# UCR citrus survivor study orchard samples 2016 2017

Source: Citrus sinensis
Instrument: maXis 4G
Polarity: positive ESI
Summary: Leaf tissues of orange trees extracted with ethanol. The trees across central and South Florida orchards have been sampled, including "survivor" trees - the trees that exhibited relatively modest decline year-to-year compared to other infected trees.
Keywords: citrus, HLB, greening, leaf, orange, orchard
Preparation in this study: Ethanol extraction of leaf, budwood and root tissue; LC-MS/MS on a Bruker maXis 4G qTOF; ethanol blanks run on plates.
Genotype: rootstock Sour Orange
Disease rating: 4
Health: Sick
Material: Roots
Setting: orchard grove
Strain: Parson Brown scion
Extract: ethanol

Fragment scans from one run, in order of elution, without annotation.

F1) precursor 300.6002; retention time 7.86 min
mz           Relative
=========================
131.084      3103
145.100      2338
161.138      1840
176.043      1840
195.054      4138
201.131      2146
201.165      10000
243.102      1877
262.069      2949
270.156      1915
271.087      2949
279.122      2452
280.083      4023
289.096      7319

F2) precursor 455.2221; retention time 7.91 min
mz           Relative
=========================
131.049      2246
159.081      4880
173.098      2485
189.056      10000
190.060      1261
203.071      2345
229.088      2473
253.158      1467
283.133      1261
309.150      4893
333.111      2206
347.126      1545
359.128      1670
455.221      2725

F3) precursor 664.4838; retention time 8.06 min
mz           Relative
=========================
81.031       575
125.058      1019
163.149      760
183.099      208
203.179      618
221.192      302
243.173      2251
244.176      309
261.183      300
345.241      10000
346.244      1414
379.216      313

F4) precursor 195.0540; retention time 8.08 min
mz           Relative
=========================
105.882      2142
132.033      1428
133.022      1652
133.042      1608
152.034      4062
155.084      1964
161.036      4910
170.042      10000
173.043      1250
179.044      1205
182.054      2947
184.056      2544
193.058      5044
195.051      2098

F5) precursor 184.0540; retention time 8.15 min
mz           Relative
=========================
124.036      3596
140.031      3596
141.957      4045
152.031      3259
159.839      4158
159.966      4719
161.037      10000
170.037      6406
170.221      3259
172.085      4270
173.039      3372
179.020      3259
181.129      3596
182.054      5059

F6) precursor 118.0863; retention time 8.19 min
mz           Relative
=========================
103.997      326
118.086      10000

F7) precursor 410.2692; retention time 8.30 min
mz           Relative
=========================
105.074      361
121.031      1083
163.068      317
164.071      1337
165.073      273
180.066      5757
181.071      683
248.129      932
303.053      268
336.117      268
342.207      341
358.134      220
387.102      239
410.271      10000

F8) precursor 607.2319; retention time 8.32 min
mz           Relative
=========================
229.054      539
281.077      3196
282.085      566
299.086      1270
300.917      457
345.240      1251
346.253      603
349.142      5381
365.138      5005
366.141      2292
367.151      1516
505.169      1041
604.255      438
607.228      10000

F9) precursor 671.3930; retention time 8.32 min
mz           Relative
=========================
81.030       299
125.057      310
243.174      1417
271.098      826
327.158      1331
328.168      361
343.231      285
345.241      10000
346.246      2449
347.254      807
349.144      4966
350.147      472
367.151      1482
413.210      404

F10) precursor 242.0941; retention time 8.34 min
mz           Relative
=========================
119.082      1931
133.099      2075
147.118      1643
159.039      2334
175.040      2190
177.044      4841
182.043      3025
189.056      3948
195.055      10000
200.059      2507
203.181      2334
210.074      3257
218.068      5708
223.074      4668

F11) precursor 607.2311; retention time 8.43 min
mz           Relative
=========================
189.054      258
338.110      184
345.245      271
347.250      228
349.147      254
354.145      228
365.138      5884
366.139      1588
367.138      280
385.121      284
490.157      249
505.174      976
569.162      188
607.230      10000

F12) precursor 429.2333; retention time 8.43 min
mz           Relative
=========================
217.079      1138
229.090      1016
236.157      1661
248.147      984
260.051      954
272.056      1847
299.672      984
335.161      1292
357.217      3816
366.214      1292
387.118      2031
400.125      1046
427.198      1323
429.233      10000

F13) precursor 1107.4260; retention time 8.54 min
mz           Relative
=========================
310.107      623
338.104      1642
339.105      244
536.211      318
554.219      10000
555.223      3376
556.221      818

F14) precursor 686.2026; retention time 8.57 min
mz           Relative
=========================
229.084      404
494.156      333
508.094      327
520.111      453
538.148      1953
539.148      497
566.154      1527
567.155      469
655.196      289
658.206      2389
659.213      1407
668.197      475
669.193      333
686.198      10000

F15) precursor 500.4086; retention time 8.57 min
mz           Relative
=========================
119.086      642
131.053      729
135.118      434
145.099      599
189.056      1007
201.055      573
217.047      746
243.102      3994
259.098      9741
260.098      1033
325.292      1224
343.308      816
441.377      1267
500.410      10000

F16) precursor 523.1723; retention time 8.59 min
mz           Relative
=========================
185.999      303
265.084      2072
266.091      584
267.100      399
276.050      274
281.081      2404
292.867      288
405.119      296
481.365      2922
482.368      858
482.865      318
498.500      348
498.701      281
523.174      10000

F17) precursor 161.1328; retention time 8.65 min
mz           Relative
=========================
79.055       507
81.066       243
91.054       487
93.070       568
95.088       609
105.071      3328
106.074      487
119.085      2029
121.102      629
133.100      385
161.134      10000

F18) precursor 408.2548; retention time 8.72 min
mz           Relative
=========================
86.021       276
121.029      1081
147.067      207
152.071      509
161.130      197
173.095      469
180.064      175
187.077      924
218.119      298
230.114      502
246.114      4905
247.117      848
340.113      164
408.254      10000

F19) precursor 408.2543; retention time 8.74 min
mz           Relative
=========================
104.035      223
121.029      597
124.094      228
135.076      213
146.059      303
152.065      213
180.064      351
187.073      848
188.077      398
229.090      237
230.118      635
246.112      4165
247.116      455
408.253      10000

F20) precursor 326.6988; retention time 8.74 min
mz           Relative
=========================
141.023      3852
147.120      5136
177.045      5449
195.054      10000
239.070      2995
241.050      2529
264.160      2179
267.142      2685
279.156      2295
285.116      3111
287.161      2062
297.113      3889
306.183      7625
315.193      3929

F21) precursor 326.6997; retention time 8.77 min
mz           Relative
=========================
159.032      4891
177.043      4933
195.052      6380
239.071      2382
255.153      3190
261.099      4041
264.157      3873
271.100      3233
273.165      2467
279.158      2766
285.112      3956
306.185      10000
306.687      2552
315.187      2510

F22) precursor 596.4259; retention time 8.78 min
mz           Relative
=========================
83.049       740
100.075      359
133.107      374
236.110      410
281.192      359
338.265      564
418.267      381
493.330      894
494.335      828
499.836      388
537.399      1576
538.394      681
573.312      1055
596.425      10000

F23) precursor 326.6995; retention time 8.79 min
mz           Relative
=========================
95.084       2708
119.088      2500
177.044      3020
195.053      6318
239.071      3369
264.157      4722
270.155      1875
271.096      3716
278.158      1945
281.079      1909
285.113      7153
297.110      2778
306.189      10000
315.192      6074

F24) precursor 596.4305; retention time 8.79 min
mz           Relative
=========================
83.049       1229
166.052      633
215.142      1303
236.109      658
319.259      782
337.101      732
419.330      620
493.328      3115
494.331      1005
519.379      658
537.389      2258
538.391      943
573.318      831
596.423      10000

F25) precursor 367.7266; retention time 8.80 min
mz           Relative
=========================
141.021      3010
159.034      5557
177.044      8057
195.054      4397
215.062      3147
255.150      5972
264.156      6021
273.161      3472
282.164      5186
306.189      3286
306.688      9536
307.181      3425
315.194      10000
315.694      2917

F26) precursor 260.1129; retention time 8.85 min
mz           Relative
=========================
189.055      5877
202.027      1485
203.065      1546
205.049      5711
217.051      4227
222.070      1732
227.070      1939
228.094      4184
229.051      10000
237.097      4495
247.084      2412
248.087      1875
249.110      3856
258.110      2144

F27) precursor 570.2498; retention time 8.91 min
mz           Relative
=========================
243.057      340
256.073      354
258.076      513
282.086      289
283.086      364
286.075      928
326.109      508
326.140      3640
327.138      457
345.240      704
354.135      2891
355.143      606
502.189      783
570.248      10000

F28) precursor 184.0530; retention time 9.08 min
mz           Relative
=========================
97.967       2433
128.063      2162
142.063      2883
143.038      2433
155.978      3154
161.039      4775
161.970      2793
162.010      3064
163.028      2252
165.169      2252
170.042      5044
173.047      3242
179.050      10000
182.034      3154

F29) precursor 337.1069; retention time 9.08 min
mz           Relative
=========================
133.100      1055
175.151      1127
225.856      836
235.129      800
236.893      909
279.004      1237
279.086      800
301.891      909
303.902      1091
305.860      1018
314.663      1782
315.891      800
327.071      1055
337.107      10000

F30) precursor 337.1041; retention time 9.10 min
mz           Relative
=========================
79.055       1407
109.094      1458
147.128      1407
163.147      4272
177.044      1859
178.090      1508
195.055      2664
265.113      1608
290.881      1709
290.903      1458
295.906      1759
313.066      1608
319.906      1508
337.105      10000
